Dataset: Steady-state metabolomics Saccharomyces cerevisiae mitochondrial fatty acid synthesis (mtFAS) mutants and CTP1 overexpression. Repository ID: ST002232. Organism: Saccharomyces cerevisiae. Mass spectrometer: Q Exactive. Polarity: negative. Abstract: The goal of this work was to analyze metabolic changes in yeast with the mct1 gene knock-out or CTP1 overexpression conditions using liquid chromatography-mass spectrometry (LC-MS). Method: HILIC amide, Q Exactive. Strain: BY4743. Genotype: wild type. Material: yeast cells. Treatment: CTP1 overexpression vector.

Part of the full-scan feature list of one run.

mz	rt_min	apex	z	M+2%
360.130	8.78	5.6e6	-	-
352.144	8.79	7.4e6	-	-
146.046	8.79	6.8e6	-	-
246.109	8.79	6.6e6	-	-
162.049	8.79	5.5e6	-	-
145.062	8.79	4.2e6	-	-
165.075	8.79	2.8e6	-	-
217.030	8.79	1.5e7	1	-
190.072	8.80	1.3e7	-	-
106.041	8.80	3.1e6	-	-
95.014	8.80	1.8e7	-	-
236.093	8.80	6.9e6	-	-
253.092	8.80	4.4e6	-	-
203.112	8.80	3.9e6	-	-
319.115	8.81	1.9e7	-	-
232.083	8.81	7.0e6	1	-
334.114	8.81	5.0e6	1	-
322.114	8.81	4.4e6	1	-
192.088	8.82	3.3e6	-	-
116.074	8.82	2.0e7	1	-
83.014	8.82	7.4e6	-	-
103.004	8.82	6.5e6	-	-
117.020	8.82	6.2e6	-	-
115.004	8.82	5.5e6	-	-
98.025	8.82	4.9e6	-	-
127.004	8.82	4.4e6	-	-
191.020	8.82	3.8e6	-	-
114.020	8.82	3.8e6	-	-
111.020	8.82	3.0e6	-	-
133.015	8.82	2.9e6	-	-
101.027	8.83	5.1e6	-	-
106.041	8.83	3.6e6	-	-
238.093	8.85	5.5e6	1	-
113.036	8.86	1.1e7	-	-
174.052	8.87	6.8e6	1	-
146.082	8.88	7.0e6	1	-
128.036	8.90	2.2e7	-	-
111.009	8.90	3.1e6	-	-
164.072	8.90	1.6e7	-	-
158.082	8.90	9.1e6	-	-
132.030	8.90	6.6e6	-	-
83.014	8.90	5.4e6	-	-
172.098	8.90	4.2e6	-	-
238.093	8.90	3.5e6	-	-
217.030	8.90	1.2e7	-	-
259.130	8.90	2.8e6	-	-
379.172	8.91	7.6e6	1	-
175.036	8.91	3.3e6	-	-
165.041	8.91	6.0e6	-	-
83.014	8.91	4.9e6	-	-
72.993	8.91	4.6e6	-	-
98.025	8.92	3.8e6	-	-
191.020	8.92	3.0e6	-	-
148.044	8.93	1.5e7	-	-
132.030	8.93	4.8e6	-	-
114.028	8.93	3.8e6	-	-
255.110	8.95	9.8e6	1	-
143.046	8.95	4.8e6	-	-
261.073	8.96	3.9e6	-	-
272.077	8.97	4.2e6	-	-
339.096	8.98	1.4e7	1	32
83.014	9.00	4.2e6	-	-
98.025	9.00	3.0e6	-	-
85.030	9.01	2.1e7	-	-
221.067	9.02	3.9e6	-	-
175.061	9.02	2.0e7	1	-
352.064	9.02	8.4e6	1	-
378.050	9.02	4.8e6	1	-
466.173	9.02	3.5e6	-	-
358.091	9.02	3.4e6	1	33
83.014	9.04	3.5e6	-	-
178.051	9.05	9.3e6	-	-
87.009	9.07	1.5e7	-	-
106.041	9.08	1.1e7	-	-
73.029	9.08	1.6e7	-	-
95.014	9.10	7.0e6	-	-
175.061	9.11	2.1e7	1	-
278.981	9.11	9.0e6	-	-
134.895	9.11	8.6e6	-	-
361.089	9.11	8.3e6	-	-
378.050	9.11	3.6e6	1	-
87.009	9.12	1.3e7	-	-
109.041	9.12	4.1e6	-	-
83.025	9.12	3.3e6	-	-
85.030	9.13	2.0e7	-	-
106.041	9.15	4.6e6	-	-
95.014	9.16	6.9e6	-	-
85.030	9.17	1.7e7	-	-
83.014	9.17	3.1e6	-	-
116.929	9.19	1.4e7	-	-
87.009	9.20	1.1e7	-	-
298.093	9.21	4.1e6	1	-
89.028	9.22	3.9e6	-	-
125.025	9.23	4.6e6	-	-
83.014	9.23	2.8e6	-	-
106.041	9.25	2.2e7	1	-
91.030	9.25	3.7e6	-	-
109.041	9.25	3.5e6	-	-
132.057	9.25	3.2e6	-	-
83.025	9.25	2.9e6	-	-
361.089	9.28	1.2e7	1	-
134.895	9.28	8.9e6	-	-
125.025	9.28	5.1e6	-	-
589.189	9.28	4.1e6	1	7
390.013	9.28	4.0e6	1	-
136.892	9.28	3.1e6	-	-
73.030	9.29	8.8e6	-	-
106.041	9.32	4.3e6	1	-
85.030	9.36	1.7e7	-	-
87.009	9.38	9.9e6	-	-
130.041	9.40	7.6e6	-	-
132.057	9.40	6.5e6	-	-
91.030	9.40	5.1e6	-	-
120.057	9.40	5.0e6	-	-
171.068	9.40	5.0e6	-	-
109.041	9.40	4.2e6	-	-
157.052	9.40	3.9e6	-	-
148.052	9.40	3.6e6	-	-
134.036	9.40	3.4e6	-	-
145.052	9.40	3.3e6	-	-
105.046	9.40	3.1e6	-	-
144.057	9.40	3.0e6	-	-
159.068	9.40	2.9e6	-	-
107.037	9.40	2.9e6	-	-
95.014	9.40	4.9e6	-	-
85.030	9.41	7.8e6	-	-
73.029	9.42	2.0e7	-	-
85.030	9.42	1.5e7	-	-
99.009	9.42	6.2e6	-	-
85.030	9.44	5.9e6	-	-
71.014	9.45	2.1e7	-	-
134.895	9.46	1.0e7	-	-
292.140	9.46	6.0e6	1	-
278.981	9.46	4.5e6	1	-
125.025	9.46	4.5e6	-	-
136.892	9.46	3.1e6	-	-
586.096	9.47	9.0e6	1	5
87.009	9.49	9.7e6	-	-
106.041	9.54	1.0e7	1	-
130.041	9.54	3.4e6	-	-
132.057	9.54	3.0e6	-	-
87.010	9.57	4.0e6	-	-
71.014	9.58	2.0e7	-	-
106.041	9.59	9.2e6	-	-
130.041	9.59	3.6e6	-	-
132.057	9.59	3.1e6	-	-
95.014	9.60	4.7e6	-	-
175.061	9.60	1.6e7	-	-
361.089	9.60	1.6e7	-	-
125.025	9.60	4.2e6	-	-
278.981	9.60	3.5e6	-	-
119.035	9.61	8.9e6	-	-
71.014	9.63	2.0e7	-	-
128.036	9.67	8.7e6	-	-
87.009	9.67	6.4e6	-	-
175.061	9.68	1.4e7	-	-
73.029	9.68	9.7e6	-	-
292.140	9.68	3.6e6	-	-
188.057	9.68	2.1e7	1	-
119.035	9.69	8.9e6	-	-
196.054	9.69	4.0e6	-	-
106.041	9.69	7.9e6	1	-
71.014	9.71	2.1e7	-	-
85.030	9.71	1.4e7	-	-
187.115	9.71	4.2e6	-	-
88.043	9.73	1.0e7	-	-
309.937	9.74	2.9e6	-	-
271.910	9.74	8.8e6	1	-
269.909	9.74	6.2e6	-	-
315.936	9.74	5.1e6	1	40
106.041	9.74	4.3e6	-	-
312.936	9.74	3.0e6	-	-
71.014	9.75	1.8e7	-	-
119.035	9.75	9.3e6	-	-
268.910	9.75	6.6e6	-	-
116.929	9.75	5.3e6	-	-
265.911	9.75	6.0e6	-	-
267.909	9.75	4.3e6	-	-
270.910	9.75	3.9e6	-	-
333.946	9.75	3.9e6	-	-
273.912	9.75	3.2e6	-	-
116.036	9.75	3.1e6	-	-
341.099	9.75	2.9e6	-	-
313.935	9.76	3.2e6	-	-
116.036	9.77	4.0e6	-	-
387.141	9.78	1.3e7	1	-
398.018	9.78	1.0e7	1	-
486.209	9.78	7.2e6	-	-
311.038	9.78	3.3e6	-	-
188.112	9.78	8.2e6	1	-
358.114	9.78	3.7e6	1	-
158.046	9.78	2.9e6	-	-
176.057	9.79	3.7e6	-	-
362.092	9.79	2.9e6	-	-
351.141	9.79	1.5e7	1	-
597.194	9.79	7.4e6	1	-
134.061	9.80	6.2e6	-	-
344.099	9.80	3.3e6	1	-
106.041	9.81	6.4e6	-	-
194.046	9.81	3.3e6	-	-
398.018	9.83	9.5e6	-	-
160.062	9.83	5.6e6	-	-
119.035	9.83	8.7e6	-	-
106.041	9.85	4.0e6	-	-
88.043	9.87	6.2e6	-	-
119.035	9.87	8.2e6	-	-
74.025	9.88	3.2e6	-	-
71.014	9.90	1.5e7	-	-
85.030	9.90	9.4e6	-	-
106.041	9.91	5.7e6	-	-
85.030	9.91	1.1e7	-	-
73.029	9.92	3.7e6	-	-
417.151	9.93	1.8e7	1	3
134.895	9.93	1.6e7	-	-
129.020	9.93	1.5e7	1	-
337.125	9.93	1.3e7	1	-
136.892	9.93	4.8e6	-	-
278.981	9.93	2.9e6	-	-
85.030	9.97	9.8e6	-	-
89.025	9.99	1.9e7	-	-
307.123	9.99	3.1e6	-	-
74.025	10.00	2.1e7	-	-
116.072	10.00	1.9e7	1	-
147.030	10.00	1.4e7	1	-
134.895	10.00	1.3e7	-	-
116.929	10.00	1.2e7	-	-
292.140	10.00	7.0e6	-	-
114.056	10.00	6.6e6	-	-
115.921	10.00	6.1e6	-	-
278.124	10.00	6.0e6	1	-
202.109	10.00	5.9e6	-	-
229.047	10.00	5.7e6	-	-
188.093	10.00	5.2e6	-	-
275.088	10.00	4.8e6	1	-
136.892	10.00	4.3e6	-	-
100.934	10.00	3.1e6	-	-
148.044	10.00	3.1e6	-	-
74.025	10.01	2.0e7	-	-
106.041	10.01	6.6e6	1	-
72.010	10.01	5.0e6	-	-
88.041	10.02	2.2e7	-	-
85.030	10.02	1.1e7	-	-
278.124	10.05	4.0e6	-	-
275.088	10.06	4.1e6	-	-
460.167	10.06	3.2e6	-	-
89.025	10.07	2.0e7	-	-
72.009	10.07	1.6e7	1	-
259.091	10.07	7.4e6	1	-
293.029	10.07	7.1e6	-	-
229.047	10.07	6.0e6	-	-
128.036	10.07	4.4e6	-	-
115.921	10.07	4.0e6	-	-
275.065	10.07	3.2e6	-	-
132.030	10.07	3.1e6	-	-
106.041	10.08	2.0e7	1	-
109.041	10.08	4.0e6	-	-
132.057	10.08	3.7e6	-	-
107.037	10.08	3.3e6	-	-
130.041	10.08	2.9e6	-	-
145.052	10.08	2.9e6	-	-
134.036	10.08	2.8e6	-	-
195.051	10.09	1.9e7	-	-
292.140	10.09	4.3e6	-	-
298.114	10.09	4.1e6	-	-
202.109	10.09	3.7e6	-	-
115.921	10.09	3.4e6	-	-
412.087	10.10	6.0e6	1	40
106.041	10.10	1.6e7	-	-
109.041	10.10	2.9e6	-	-
107.037	10.10	2.8e6	-	-
72.009	10.13	1.3e7	-	-
119.055	10.13	9.1e6	1	-
232.083	10.13	4.8e6	-	-
89.025	10.15	1.7e7	-	-
119.035	10.15	5.4e6	-	-
229.047	10.16	9.7e6	-	-
72.009	10.19	1.2e7	-	-
85.030	10.20	4.4e6	-	-
118.054	10.21	1.0e7	-	-
106.041	10.21	5.0e6	-	-
74.025	10.25	1.5e7	-	-
85.030	10.25	9.1e6	-	-
134.895	10.25	5.4e6	-	-
404.105	10.26	4.0e6	-	-
89.025	10.27	1.6e7	-	-
85.030	10.29	8.5e6	-	-
287.054	10.30	1.2e7	1	2
261.073	10.30	5.8e6	-	-
119.035	10.30	4.9e6	-	-
106.041	10.33	1.6e7	-	-
109.041	10.33	3.7e6	-	-
130.041	10.35	3.0e6	-	-
109.041	10.36	4.1e6	-	-
91.030	10.36	3.6e6	-	-
132.057	10.36	3.4e6	-	-
130.051	10.38	3.3e6	-	-
106.041	10.40	2.2e7	-	-
132.057	10.40	4.8e6	-	-
91.030	10.40	4.1e6	-	-
134.036	10.40	3.8e6	-	-
120.057	10.40	3.6e6	-	-
130.041	10.41	5.2e6	1	-
171.068	10.41	3.0e6	-	-
83.025	10.42	8.3e6	-	-
109.041	10.42	7.9e6	-	-
98.025	10.42	5.5e6	-	-
122.036	10.42	4.6e6	-	-
148.052	10.42	3.5e6	-	-
124.052	10.42	2.9e6	-	-
125.036	10.42	2.9e6	-	-
85.030	10.43	7.6e6	-	-
242.080	10.45	1.0e7	1	-
106.041	10.47	8.5e6	-	-
85.030	10.48	8.0e6	-	-
109.041	10.50	4.6e6	-	-
132.057	10.50	4.3e6	-	-
130.041	10.50	3.5e6	-	-
107.037	10.50	3.5e6	-	-
148.052	10.50	3.3e6	-	-
91.030	10.50	3.3e6	-	-
145.052	10.50	3.3e6	-	-
171.068	10.50	3.2e6	-	-
128.036	10.51	3.4e6	-	-
132.030	10.51	4.1e6	-	-
109.041	10.52	6.8e6	-	-
91.030	10.52	5.8e6	-	-
83.025	10.52	5.8e6	-	-
132.057	10.52	5.0e6	-	-
130.041	10.52	3.7e6	-	-
134.036	10.52	3.3e6	-	-
188.093	10.53	3.4e6	-	-
292.140	10.54	6.0e6	-	-
195.051	10.54	1.0e7	1	2
202.109	10.54	3.8e6	-	-
175.061	10.55	1.8e7	1	-
89.025	10.57	1.3e7	-	-
74.027	10.57	4.3e6	-	-
134.895	10.57	8.1e6	-	-
292.104	10.58	7.4e6	1	-
278.124	10.58	3.5e6	-	-
326.091	10.58	2.8e6	-	-
349.162	10.58	3.4e6	-	-
164.039	10.59	2.0e7	-	-
337.125	10.59	1.5e7	1	-
404.104	10.59	6.1e6	1	-
377.086	10.59	4.3e6	1	31
258.182	10.59	2.8e6	-	-
696.144	10.59	3.2e6	1	-
89.025	10.63	1.4e7	-	-
175.061	10.63	1.9e7	1	-
147.030	10.63	4.5e6	1	-
85.004	10.63	3.1e6	-	-
109.041	10.65	6.5e6	-	-
91.030	10.65	5.2e6	-	-
83.025	10.65	4.8e6	-	-
132.057	10.65	4.2e6	-	-
130.041	10.65	3.7e6	-	-
134.895	10.66	9.4e6	-	-
147.030	10.66	5.1e6	-	-
89.025	10.66	1.3e7	-	-
404.104	10.66	4.2e6	1	5
696.144	10.67	3.6e6	-	-
106.041	10.69	9.0e6	-	-
109.041	10.72	4.8e6	-	-
91.030	10.72	4.4e6	-	-
132.057	10.72	3.2e6	-	-
130.041	10.72	3.1e6	-	-
83.025	10.72	2.8e6	-	-
133.018	10.75	6.2e6	-	-
119.035	10.75	3.3e6	-	-
130.041	10.75	3.1e6	1	-
132.057	10.75	2.9e6	-	-
74.025	10.78	1.4e7	-	-
267.011	10.78	8.2e6	1	10
337.125	10.78	2.2e7	1	-
337.023	10.78	1.2e7	-	-
195.051	10.78	1.0e7	-	-
308.992	10.78	9.9e6	1	-
128.039	10.78	9.0e6	-	-
290.981	10.78	6.9e6	-	-
321.063	10.78	6.0e6	1	-
422.111	10.78	4.9e6	1	-
380.029	10.78	4.6e6	1	-
386.969	10.78	4.6e6	1	-
441.034	10.78	4.2e6	-	-
275.022	10.78	3.7e6	-	-
300.018	10.78	3.0e6	-	-
483.116	10.78	2.9e6	-	-
106.041	10.79	1.7e7	-	-
109.041	10.79	4.5e6	-	-
91.030	10.79	3.6e6	-	-
134.018	10.79	5.5e6	-	-
175.036	10.79	3.2e6	-	-
128.039	10.81	1.1e7	-	-
109.041	10.82	7.3e6	-	-
91.030	10.82	6.3e6	-	-
83.025	10.82	6.0e6	-	-
130.042	10.82	3.8e6	-	-
122.036	10.82	2.9e6	-	-
488.162	10.83	1.1e7	1	-
